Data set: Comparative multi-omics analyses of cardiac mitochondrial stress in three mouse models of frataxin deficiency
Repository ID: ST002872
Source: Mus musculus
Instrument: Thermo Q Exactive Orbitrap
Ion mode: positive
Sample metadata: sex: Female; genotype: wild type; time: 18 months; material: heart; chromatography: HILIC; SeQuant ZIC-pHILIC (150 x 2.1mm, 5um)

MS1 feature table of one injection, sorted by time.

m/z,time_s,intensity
247.004,569,7.1e4
206.027,569,6.2e4
186.112,569,5.4e4
239.019,569,3.8e4
262.981,570,9.8e4
155.081,570,9.0e4
177.087,570,5.1e4
307.119,572,3.9e4
227.007,573,8.8e4
308.279,573,4.3e4
126.022,574,4.5e5
206.102,574,1.3e5
288.192,574,8.4e4
107.090,574,8.3e4
154.086,574,7.4e4
181.015,574,5.2e4
141.102,574,5.1e4
234.134,574,4.4e4
147.113,574,4.3e4
210.076,574,4.2e4
188.092,574,4.2e4
148.060,574,4.1e4
537.166,574,4.0e4
178.086,574,3.8e4
196.118,574,3.6e4
115.063,574,3.5e4
183.043,575,4.4e5
162.076,575,1.0e5
99.055,575,7.5e4
179.994,575,3.6e4
318.079,575,3.6e4
247.140,577,1.2e5
188.035,577,1.2e5
241.023,577,1.2e5
318.133,577,9.7e4
131.118,577,8.4e4
248.170,577,6.9e4
165.113,577,6.3e4
199.071,577,5.4e4
167.118,577,4.2e4
262.141,577,4.0e4
260.172,577,3.8e4
252.188,577,3.6e4
290.160,578,6.8e4
174.087,578,6.5e4
149.027,578,5.0e4
239.139,578,4.8e4
210.017,578,4.7e4
219.041,579,2.8e5
138.022,579,9.8e4
142.086,579,6.4e4
218.114,579,5.7e4
254.080,581,3.4e5
808.147,581,2.6e5
824.111,581,1.1e5
187.108,581,1.0e5
830.128,581,7.5e4
276.063,581,7.0e4
237.054,581,5.8e4
279.039,581,5.5e4
263.073,581,4.8e4
332.148,581,4.4e4
236.070,581,4.0e4
148.097,582,1.5e5
348.070,582,9.3e4
191.164,582,9.1e4
103.087,582,8.3e4
232.079,582,6.0e4
369.224,582,5.8e4
174.076,582,5.6e4
134.071,582,5.5e4
273.108,582,5.2e4
157.080,582,4.9e4
87.350,582,4.4e4
263.061,582,4.3e4
100.039,582,4.2e4
172.206,582,3.9e4
276.192,583,5.2e5
198.089,583,7.7e4
320.065,583,6.4e4
75.100,583,4.7e4
191.082,583,4.5e4
179.081,583,4.3e4
907.236,583,4.0e4
212.149,583,4.0e4
134.060,583,3.8e4
372.083,584,1.3e5
168.066,584,6.9e4
354.285,584,6.5e4
198.112,584,5.4e4
83.062,584,4.6e4
176.041,585,2.0e5
356.078,585,1.6e5
72.081,585,1.0e5
227.061,585,9.3e4
287.090,585,8.0e4
340.101,585,5.9e4
178.035,585,4.6e4
411.161,587,1.7e5
296.066,587,1.2e5
